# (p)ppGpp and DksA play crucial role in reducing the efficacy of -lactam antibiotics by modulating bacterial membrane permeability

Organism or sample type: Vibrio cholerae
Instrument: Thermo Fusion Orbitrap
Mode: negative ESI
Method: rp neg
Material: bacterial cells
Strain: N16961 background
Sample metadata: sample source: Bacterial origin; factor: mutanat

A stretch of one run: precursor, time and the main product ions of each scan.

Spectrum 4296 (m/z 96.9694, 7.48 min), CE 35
    mz 73.904 intens 11
    mz 78.959 intens 100
    mz 79.957 intens 32

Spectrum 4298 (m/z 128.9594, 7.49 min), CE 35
    mz 50.952 intens 43
    mz 52.067 intens 42
    mz 56.057 intens 38
    mz 70.043 intens 50
    mz 98.939 intens 100
    mz 117.080 intens 46

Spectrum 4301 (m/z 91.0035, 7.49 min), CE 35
    mz 51.021 intens 85
    mz 57.490 intens 94
    mz 65.822 intens 84
    mz 66.215 intens 80
    mz 66.273 intens 85
    mz 66.479 intens 76
    mz 76.302 intens 100
    mz 82.293 intens 92

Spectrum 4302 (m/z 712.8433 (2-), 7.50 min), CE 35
    mz 51.605 intens 5
    mz 61.988 intens 6
    mz 96.009 intens 21
    mz 116.071 intens 19
    mz 127.051 intens 7
    mz 128.035 intens 19
    mz 146.966 intens 6
    mz 172.109 intens 34
    mz 208.109 intens 5
    mz 237.099 intens 5
    mz 238.082 intens 10
    mz 255.110 intens 17
    mz 269.125 intens 6
    mz 346.536 intens 5
    mz 425.253 intens 7
    mz 511.259 intens 17
    mz 520.262 intens 6
    mz 560.257 intens 7
    mz 568.772 intens 11
    mz 569.275 intens 6
    mz 617.279 intens 10
    mz 621.340 intens 8
    mz 638.362 intens 13
    mz 703.838 intens 64
    mz 704.337 intens 52
    mz 704.838 intens 6
    mz 712.840 intens 100
    mz 1188.742 intens 5

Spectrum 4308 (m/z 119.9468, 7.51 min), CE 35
    mz 59.917 intens 5
    mz 61.988 intens 100
    mz 91.579 intens 6

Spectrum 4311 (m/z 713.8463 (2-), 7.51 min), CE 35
    mz 52.921 intens 15
    mz 53.323 intens 14
    mz 53.772 intens 14
    mz 61.901 intens 15
    mz 61.988 intens 18
    mz 63.778 intens 15
    mz 65.740 intens 14
    mz 96.009 intens 30
    mz 99.620 intens 16
    mz 112.826 intens 15
    mz 116.071 intens 45
    mz 119.063 intens 15
    mz 128.035 intens 31
    mz 139.558 intens 16
    mz 156.594 intens 15
    mz 165.589 intens 16
    mz 171.621 intens 15
    mz 172.108 intens 45
    mz 194.092 intens 17
    mz 242.370 intens 16
    mz 255.109 intens 30
    mz 330.801 intens 14
    mz 638.363 intens 28
    mz 704.337 intens 100
    mz 704.841 intens 40
    mz 705.343 intens 15
    mz 713.844 intens 84
    mz 1302.336 intens 19

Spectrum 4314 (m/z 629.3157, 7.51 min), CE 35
    mz 61.988 intens 44
    mz 81.967 intens 29
    mz 146.966 intens 51
    mz 161.171 intens 26
    mz 285.193 intens 100
    mz 305.699 intens 28
    mz 380.462 intens 30
    mz 391.322 intens 25
    mz 408.664 intens 30
    mz 611.306 intens 64

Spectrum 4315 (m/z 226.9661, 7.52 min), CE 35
    mz 86.933 intens 13
    mz 92.995 intens 74
    mz 102.988 intens 25
    mz 106.937 intens 14
    mz 130.983 intens 94
    mz 142.992 intens 100
    mz 146.840 intens 15
    mz 158.978 intens 33
    mz 162.998 intens 43

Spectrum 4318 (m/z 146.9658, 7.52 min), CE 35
    mz 61.988 intens 100

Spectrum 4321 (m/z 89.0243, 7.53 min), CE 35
    mz 54.492 intens 14
    mz 55.781 intens 20
    mz 57.276 intens 18
    mz 68.694 intens 17
    mz 76.863 intens 17
    mz 89.024 intens 100

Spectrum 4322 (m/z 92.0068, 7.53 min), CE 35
    mz 52.739 intens 94
    mz 57.440 intens 96
    mz 72.463 intens 84
    mz 76.006 intens 97
    mz 84.643 intens 94
    mz 84.677 intens 93
    mz 86.669 intens 100

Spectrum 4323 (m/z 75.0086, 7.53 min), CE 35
    mz 69.651 intens 25
    mz 75.008 intens 100
